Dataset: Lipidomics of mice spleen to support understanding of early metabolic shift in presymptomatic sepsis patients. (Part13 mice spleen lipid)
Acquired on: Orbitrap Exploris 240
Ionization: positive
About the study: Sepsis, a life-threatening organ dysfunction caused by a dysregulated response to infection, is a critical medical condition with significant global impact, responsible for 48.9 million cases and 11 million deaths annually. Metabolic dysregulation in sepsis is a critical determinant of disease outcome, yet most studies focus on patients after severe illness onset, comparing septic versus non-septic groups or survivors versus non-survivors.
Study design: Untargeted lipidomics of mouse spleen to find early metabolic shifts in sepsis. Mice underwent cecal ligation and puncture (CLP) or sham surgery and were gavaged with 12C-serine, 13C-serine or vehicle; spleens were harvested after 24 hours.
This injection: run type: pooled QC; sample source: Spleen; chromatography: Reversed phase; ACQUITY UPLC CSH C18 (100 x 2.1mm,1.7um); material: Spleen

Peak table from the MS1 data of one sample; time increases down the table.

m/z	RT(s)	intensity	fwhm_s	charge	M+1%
612.556	824	5.3e6	4	1	42
617.512	824	4.4e6	4	1	45
633.486	824	1.8e6	3	1	30
1116.350	824	1.6e6	9	-	-
1189.364	824	1.5e6	3	-	-
1174.287	824	1.1e6	8	-	-
839.701	824	5.3e5	5	-	-
548.503	824	5.0e5	14	-	-
950.324	825	4.0e6	3	1	92
1324.173	825	3.0e6	3	1	119
683.501	825	2.7e6	3	1	47
1338.189	825	2.6e6	3	1	107
892.679	825	2.3e6	4	1	56
964.338	825	2.1e6	3	1	57
1176.281	825	1.8e6	3	-	-
978.353	825	1.7e6	3	1	85
709.514	825	9.8e5	14	-	-
1318.070	825	9.5e5	3	1	100
690.603	825	9.3e5	3	-	-
667.527	825	6.0e6	3	1	37
1206.294	825	1.6e6	9	-	-
1026.285	825	7.8e5	8	-	-
777.234	825	4.6e5	9	-	-
1208.285	826	3.1e6	9	1	73
1044.222	826	9.6e5	14	1	79
1027.284	826	9.0e5	3	1	86
1474.187	826	5.6e5	4	1	97
1254.198	826	5.2e5	8	-	-
1447.160	827	5.0e6	6	1	124
929.222	827	4.5e6	4	1	89
945.200	827	3.5e6	5	1	92
1446.159	827	3.3e6	6	-	-
908.279	827	3.3e6	8	1	88
1268.203	827	1.8e6	6	-	-
693.566	827	1.7e6	4	1	48
1023.218	827	1.6e6	6	-	-
688.612	827	1.4e6	4	1	64
866.664	827	1.1e6	4	1	60
764.574	827	1.1e6	16	-	-
848.271	827	9.8e5	3	1	66
820.191	827	8.5e5	3	-	-
874.209	827	5.6e5	3	-	-
1141.258	827	5.2e5	4	-	-
638.572	827	6.0e6	5	1	47
1132.273	827	5.2e6	6	1	104
664.457	827	1.8e6	36	-	-
1024.219	827	1.7e6	4	1	68
818.194	827	1.5e6	4	-	-
817.193	827	1.5e6	4	-	-
1244.174	827	1.4e6	5	-	-
950.282	827	8.9e5	3	1	90
1196.313	827	8.3e5	5	-	-
834.220	827	4.5e5	8	1	81
643.527	828	3.1e6	5	1	43
659.502	828	1.1e6	4	-	-
1086.284	828	9.5e5	5	1	70
1461.210	828	8.4e5	6	1	92
907.247	828	7.3e5	3	-	-
1159.182	828	5.0e5	8	-	-
1236.364	828	4.7e5	4	-	-
703.215	828	4.2e5	9	-	-
1224.326	829	1.6e6	3	1	63
681.484	829	1.3e6	32	-	-
288.922	829	5.9e5	13	-	-
848.720	829	5.1e5	3	-	-
1460.212	829	5.1e5	5	-	-
1360.299	829	4.5e5	7	-	-
1223.327	829	1.3e6	4	-	-
1100.302	829	6.2e5	7	1	100
642.580	830	8.5e5	3	-	-
1071.222	830	8.3e5	3	-	-
774.601	830	8.2e5	6	-	-
1206.317	830	7.7e5	3	-	-
1204.239	831	4.6e6	6	1	119
1143.222	831	3.5e6	3	1	97
594.582	831	3.4e6	4	1	47
1142.220	831	2.9e6	4	-	-
1108.399	831	2.2e6	3	1	87
1428.227	831	1.8e6	4	1	79
1370.163	831	1.7e6	3	1	125
620.598	831	1.6e6	4	1	58
1118.335	831	1.6e6	7	-	-
868.680	831	1.6e6	6	1	56
576.572	831	1.2e6	4	1	42
616.564	831	1.2e6	3	1	42
1426.225	831	1.2e6	3	1	102
696.241	831	1.1e6	4	-	-
1202.226	831	8.8e5	5	1	118
667.671	831	8.4e5	3	-	-
1197.137	831	7.7e5	5	-	-
1358.306	831	5.6e5	7	1	106
1102.200	831	4.6e5	3	-	-
1278.223	831	6.2e6	4	1	114
1218.256	831	3.6e6	6	1	108
1116.334	831	2.5e6	6	-	-
1257.106	831	2.4e6	5	1	114
1103.318	831	2.0e6	3	1	96
1039.250	831	1.8e6	3	1	100
1263.191	831	1.3e6	5	-	-
1042.228	831	1.1e6	15	1	101
1198.140	831	1.1e6	6	1	108
1262.194	831	9.5e5	5	-	-
739.552	831	7.5e5	8	-	-
1247.288	831	5.2e5	5	1	122
628.195	831	5.1e5	14	-	-
1270.262	832	3.7e6	5	1	64
1158.362	832	2.9e6	6	1	88
680.481	832	2.6e6	35	-	-
1244.132	832	1.4e6	4	1	83
792.670	832	1.4e6	4	1	57
848.638	832	1.2e6	3	1	54
1307.257	832	1.0e6	3	-	-
950.200	832	9.3e5	5	1	78
1083.183	832	7.7e5	5	1	83
1096.216	832	7.6e5	3	-	-
300.145	832	6.6e5	14	-	-
1192.239	832	6.1e5	14	-	-
1163.360	832	5.3e5	4	-	-
837.681	832	5.3e5	4	-	-
1312.296	832	4.9e5	5	-	-
1252.199	832	4.2e5	9	-	-
1267.269	832	5.4e6	5	-	-
643.527	832	2.1e6	3	-	-
1072.227	832	8.2e5	5	-	-
1193.239	832	7.4e5	13	-	-
1444.381	833	5.9e6	4	-	-
1054.221	833	4.0e6	3	1	69
1069.239	833	2.1e6	3	1	88
1068.240	833	1.7e6	3	-	-
1052.209	833	1.7e6	3	1	106
789.685	833	1.5e6	3	1	41
664.588	833	1.5e6	3	1	42
669.543	833	8.0e5	3	-	-
800.616	833	5.4e5	3	-	-
660.504	833	4.3e5	7	-	-
1082.254	834	6.4e6	3	1	106
698.255	834	5.2e6	3	-	-
806.648	834	4.1e6	3	1	56
699.256	834	3.8e6	4	-	-
1285.273	834	3.2e6	31	1	114
700.254	834	2.8e6	3	-	-
1322.328	834	1.2e6	7	1	110
766.657	834	7.5e5	3	-	-
1334.219	834	6.2e5	3	-	-
628.603	834	4.5e6	4	1	31
1342.335	834	2.0e6	12	1	80
1388.284	834	1.3e6	3	-	-
1140.207	834	9.0e5	3	1	102
719.702	835	3.8e6	4	1	56
1326.315	835	1.1e6	8	1	72
1134.347	836	5.3e6	5	-	-
1261.373	836	4.2e6	6	-	-
227.450	836	1.2e6	6	-	-
299.062	836	5.5e6	6	-	-
1312.196	836	5.4e6	5	1	62
355.070	836	5.1e6	6	-	-
1207.322	836	4.6e6	3	1	65
1205.325	836	3.6e6	3	-	-
1088.322	836	3.5e6	3	1	51
429.089	836	3.1e6	5	-	-
1086.322	836	3.0e6	4	1	90
305.092	836	2.5e6	3	-	-
305.592	836	2.5e6	3	-	-
305.342	836	2.2e6	4	-	-
305.841	836	2.0e6	5	-	-
1080.284	836	1.9e6	3	-	-
371.102	836	1.8e6	7	-	-
225.043	836	1.8e6	5	-	-
445.121	836	1.1e6	10	-	-
268.978	837	4.3e6	5	-	-
1224.492	837	4.0e6	3	-	-
285.010	837	3.7e6	5	-	-
1310.196	837	3.5e6	5	1	119
1367.258	837	2.9e6	6	1	112
356.070	837	2.8e6	4	-	-
1281.311	837	1.7e6	10	-	-
1235.357	837	1.6e6	5	1	102
803.690	837	1.3e6	4	-	-
1172.306	838	5.1e6	4	1	93
1247.357	838	3.9e6	5	-	-
1178.294	838	3.9e6	4	-	-
738.550	838	3.2e6	36	-	-
1163.286	838	2.3e6	5	1	83
1373.362	838	1.8e6	12	-	-
1140.209	838	1.7e6	3	1	90
1025.315	838	1.3e6	3	-	-
801.685	839	6.5e6	5	1	57
963.251	839	5.1e6	3	1	78
1067.350	839	2.0e6	3	-	-
415.037	839	1.7e6	4	-	-
1195.229	839	1.2e6	4	-	-
260.088	839	1.1e6	3	-	-
819.226	840	6.6e6	3	1	71
1386.288	840	5.8e6	5	-	-
1442.257	840	4.9e6	9	-	-
1000.288	840	3.7e6	4	-	-
936.306	840	3.7e6	3	1	67
983.298	840	2.8e6	3	1	80
1081.361	840	2.7e6	3	-	-
1264.203	840	2.5e6	3	1	97
1356.256	840	2.5e6	3	-	-
982.293	840	2.1e6	3	-	-
1333.222	840	1.9e6	4	-	-
1280.222	840	1.8e6	3	-	-
1278.225	840	1.6e6	3	-	-
1430.241	840	1.3e6	3	-	-
1151.322	840	1.1e6	11	-	-
1323.324	840	5.5e6	6	1	99
1116.341	840	4.8e6	6	-	-
564.644	840	4.1e6	3	1	35
1370.266	840	1.9e6	9	1	80
1308.297	840	1.6e6	4	-	-
1252.220	840	1.5e6	4	1	67
1283.307	840	1.3e6	7	-	-
764.574	840	1.1e6	14	1	58
1002.285	840	1.1e6	4	-	-
1310.298	841	1.3e6	4	-	-
709.516	841	8.4e5	6	-	-
556.441	841	5.5e5	6	-	-
813.685	841	5.3e5	7	-	-
966.316	842	2.5e6	5	1	97
1288.270	842	1.5e6	14	-	-
1158.365	842	1.2e6	3	1	82
1344.242	842	7.8e5	10	-	-
1446.159	842	4.6e5	4	1	139
1117.339	842	4.1e6	8	1	84
1079.234	842	1.8e6	4	-	-
1039.251	842	1.7e6	3	1	83
776.653	842	1.4e6	5	1	57
1178.383	842	1.4e6	3	-	-
1177.037	842	1.1e6	3	1	115
1246.284	842	8.8e5	3	-	-
1313.296	842	8.6e5	3	-	-
1266.347	842	8.3e5	4	-	-
1250.294	842	8.1e5	2	-	-
808.623	842	7.0e5	3	-	-
1068.648	842	6.4e5	3	-	-
686.440	842	5.9e5	10	-	-
1274.249	842	4.4e5	5	-	-
1207.298	843	4.6e6	4	-	-
1102.318	843	3.9e6	5	1	96
1080.242	843	3.5e6	5	1	108
1161.184	843	2.3e6	3	1	64
1095.216	843	2.3e6	5	1	109
1202.226	843	2.0e6	3	1	119
1197.140	843	2.0e6	5	1	98
1159.184	843	2.0e6	4	1	95
1370.363	843	1.8e6	6	1	114
1140.734	843	1.6e6	4	-	-
949.199	843	1.2e6	3	1	62
876.266	843	9.4e5	3	1	89
1346.240	843	8.3e5	9	1	83
1402.240	843	6.9e5	8	-	-
1248.289	843	6.5e5	3	-	-
1401.242	843	4.9e5	6	-	-
1190.379	843	9.4e5	4	-	-
1043.258	843	4.6e5	5	-	-
967.226	844	3.9e6	4	1	96
593.598	844	1.5e6	5	1	41
1480.242	844	1.4e6	11	1	76
666.687	844	1.1e6	6	1	55
1132.276	844	6.7e5	8	1	100
966.226	845	3.6e6	4	-	-
1228.299	845	1.9e6	3	-	-
1476.243	845	1.7e6	10	1	143
1282.378	845	1.1e6	3	-	-
1289.271	845	8.0e5	11	1	58
638.656	845	7.8e5	7	1	46
1251.288	845	6.8e5	3	-	-
722.528	845	1.5e6	12	-	-
708.511	845	1.3e6	13	-	-
1026.281	845	9.8e5	3	1	95
1431.236	845	6.1e5	3	-	-
963.252	845	5.4e5	3	1	89
828.686	845	5.2e5	6	-	-
1449.370	845	4.5e5	5	-	-
1137.172	847	1.6e6	6	-	-
1297.352	847	1.3e6	3	1	114
1100.217	847	1.1e6	8	1	100
1296.352	847	8.9e5	3	-	-
1155.181	847	8.6e5	6	1	108
878.699	847	7.3e5	5	1	68
1462.211	847	6.1e5	8	1	74
852.685	847	6.1e5	5	-	-
1359.254	847	5.0e5	5	-	-
1158.289	847	5.0e6	4	1	115
1252.225	847	3.1e6	5	1	74
1250.224	847	2.2e6	4	1	112
1141.210	847	2.2e6	5	-	-
984.250	847	2.1e6	4	1	54
1138.172	847	1.9e6	5	1	65
1143.268	847	1.7e6	3	-	-
1354.252	847	1.5e6	7	1	111
634.614	847	1.3e6	4	1	30
1010.253	847	1.2e6	3	1	82
1142.261	847	1.2e6	5	-	-
1307.290	847	7.8e5	4	-	-
648.629	847	7.7e5	4	-	-
1250.342	847	7.6e5	3	-	-
1227.219	847	6.4e5	3	-	-
1117.409	847	5.9e5	3	-	-
1306.291	847	5.6e5	3	-	-
1157.266	847	5.0e5	3	-	-
1009.167	847	4.5e5	3	-	-
1473.342	847	4.5e5	6	1	111
1190.310	848	5.1e6	5	1	101
1263.357	848	3.3e6	3	1	107
1262.358	848	2.6e6	4	-	-
982.251	848	1.8e6	4	1	98
1025.342	848	1.6e6	3	1	91
1024.341	848	1.5e6	4	-	-
1372.268	848	8.0e5	11	-	-
1294.289	848	6.0e5	7	-	-
1229.221	848	5.8e5	3	-	-
758.606	848	5.6e5	5	-	-
628.195	848	5.6e5	10	-	-
854.700	848	5.4e5	4	-	-
1125.195	848	4.9e5	6	-	-
1052.372	849	1.4e6	3	1	101
1140.209	849	1.2e6	6	-	-
1328.307	849	8.6e5	3	-	-
1334.222	849	7.8e5	8	-	-
1349.155	849	7.3e5	5	1	87
1038.354	849	7.0e5	3	1	93
565.567	849	5.9e5	10	-	-
1233.375	849	1.9e6	3	-	-
1182.416	849	1.1e6	3	-	-
1100.304	849	9.0e5	5	-	-
1353.241	849	4.7e5	5	-	-
1206.229	850	5.6e6	2	-	-
1219.257	850	5.2e6	3	1	108
798.682	850	3.7e6	4	1	53
1203.226	850	2.3e6	3	-	-
770.258	850	2.0e6	3	-	-
771.259	850	1.7e6	3	-	-
1188.377	850	1.7e6	10	-	-
1202.226	850	1.5e6	3	-	-
1285.361	850	1.4e6	9	1	50
1160.183	850	1.2e6	3	1	110
1184.416	850	1.1e6	3	1	86
1252.332	850	1.0e6	3	1	118
1273.260	850	9.5e5	4	-	-
1152.310	850	4.7e5	5	-	-
888.303	851	3.8e6	3	1	82
820.664	851	2.3e6	4	1	48
772.257	851	1.7e6	3	1	32
1416.284	851	1.1e6	7	-	-
685.436	851	9.6e5	12	-	-
610.625	851	4.4e5	8	-	-
1280.367	851	5.0e6	3	-	-
1445.380	851	1.8e6	10	-	-
1388.289	851	1.6e6	8	-	-
844.679	851	1.6e6	6	-	-
1447.379	851	1.4e6	10	-	-
758.258	852	2.6e6	3	1	41
1265.332	852	2.0e6	5	-	-
1191.260	852	1.2e6	15	-	-
1259.334	853	5.4e6	3	1	91
1321.378	853	4.0e6	4	-	-
1335.393	853	3.9e6	5	-	-
299.062	853	3.8e6	4	-	-
1351.536	853	2.0e6	4	-	-
285.010	853	1.6e6	6	-	-
445.120	853	1.5e6	5	-	-
308.026	853	1.4e6	4	-	-
371.101	853	1.4e6	7	-	-
1140.730	853	1.3e6	3	-	-
1309.381	853	1.3e6	4	-	-
429.089	853	1.3e6	3	-	-
1269.340	853	1.0e6	7	-	-
203.086	853	5.7e6	4	-	-
1297.524	853	4.9e6	4	-	-
355.070	853	4.6e6	3	1	21
359.029	853	4.6e6	4	1	23
1296.623	853	3.4e6	4	-	-
1279.341	853	3.2e6	3	-	-
268.978	853	2.9e6	4	-	-
1297.102	853	2.7e6	3	-	-
1294.107	853	2.7e6	3	2	113
324.097	853	1.9e6	4	2	56
323.847	853	1.9e6	4	-	-
323.597	853	1.8e6	4	-	-
1320.381	853	1.5e6	5	-	-
1365.441	853	1.5e6	3	-	-
324.346	853	1.5e6	4	-	-
324.335	853	1.2e6	4	-	-
324.085	854	1.3e6	5	-	-
1000.293	854	1.0e6	5	-	-
1281.369	854	5.3e6	9	1	91
1280.364	854	3.9e6	6	-	-
1412.378	854	1.8e6	2	-	-
1356.322	855	2.6e6	8	-	-
837.681	855	2.4e6	5	-	-
1414.376	855	1.7e6	6	-	-
1252.331	855	9.0e5	7	-	-
1161.346	856	3.6e6	3	1	110
1160.346	856	2.8e6	3	-	-
1148.321	856	2.3e6	6	1	87
1284.279	856	1.2e6	5	-	-
1043.335	856	8.1e5	10	-	-
